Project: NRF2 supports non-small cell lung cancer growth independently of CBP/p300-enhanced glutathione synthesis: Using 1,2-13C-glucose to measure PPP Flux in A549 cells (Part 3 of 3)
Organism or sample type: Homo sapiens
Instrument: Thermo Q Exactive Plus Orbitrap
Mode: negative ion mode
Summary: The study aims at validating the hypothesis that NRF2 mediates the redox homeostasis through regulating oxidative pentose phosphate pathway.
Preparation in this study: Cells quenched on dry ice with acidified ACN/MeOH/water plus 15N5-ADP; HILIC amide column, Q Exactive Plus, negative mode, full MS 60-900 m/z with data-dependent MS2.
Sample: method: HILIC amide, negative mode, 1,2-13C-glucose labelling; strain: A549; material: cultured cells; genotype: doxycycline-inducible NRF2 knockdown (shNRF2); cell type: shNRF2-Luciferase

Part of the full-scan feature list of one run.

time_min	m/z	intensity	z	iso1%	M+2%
12.56	119.016	7.5e5	-	-	-
12.59	119.016	7.1e5	1	4	-
12.60	61.987	3.1e6	-	-	-
12.61	123.901	5.3e5	-	-	-
12.62	116.971	3.4e5	-	-	-
12.64	119.016	7.5e5	-	-	-
12.64	135.020	3.5e5	-	-	-
12.67	82.953	5.1e6	-	-	-
12.68	123.901	5.9e5	-	-	-
12.69	84.950	1.6e6	-	-	-
12.72	61.987	3.2e6	-	-	-
12.73	135.020	3.2e5	-	-	-
12.74	61.987	3.2e6	-	-	-
12.75	82.953	4.9e6	-	-	-
12.76	91.030	9.9e5	-	-	-
12.78	84.950	1.9e6	-	-	-
12.78	123.901	6.4e5	-	-	-
12.79	61.987	3.4e6	-	-	-
12.80	89.023	2.3e6	-	-	-
12.80	84.950	1.9e6	-	-	-
12.81	129.055	5.2e5	1	9	-
12.83	123.901	7.6e5	-	-	-
12.83	129.055	5.4e5	-	-	-
12.85	119.016	8.1e5	-	-	-
12.87	311.169	8.1e5	1	23	-
12.88	325.184	1.0e6	1	21	6
12.88	116.933	5.1e5	-	-	-
12.88	339.200	7.7e5	1	19	6
12.89	346.260	5.6e5	-	-	-
12.90	255.233	3.7e6	1	18	2
12.90	123.901	1.3e6	-	-	-
12.90	473.283	3.1e5	1	27	-
12.90	61.987	3.7e6	-	-	-
12.91	84.950	2.2e6	-	-	-
12.91	281.249	5.9e5	-	-	-
12.91	179.037	4.7e5	1	8	-
12.93	283.264	4.1e6	-	-	-
12.93	89.023	1.6e6	-	-	-
12.93	61.987	3.8e6	-	-	-
12.94	89.023	1.6e6	-	-	-
12.94	119.016	9.9e5	-	-	-
12.95	284.268	8.4e5	-	-	-
12.98	61.987	4.2e6	-	-	-
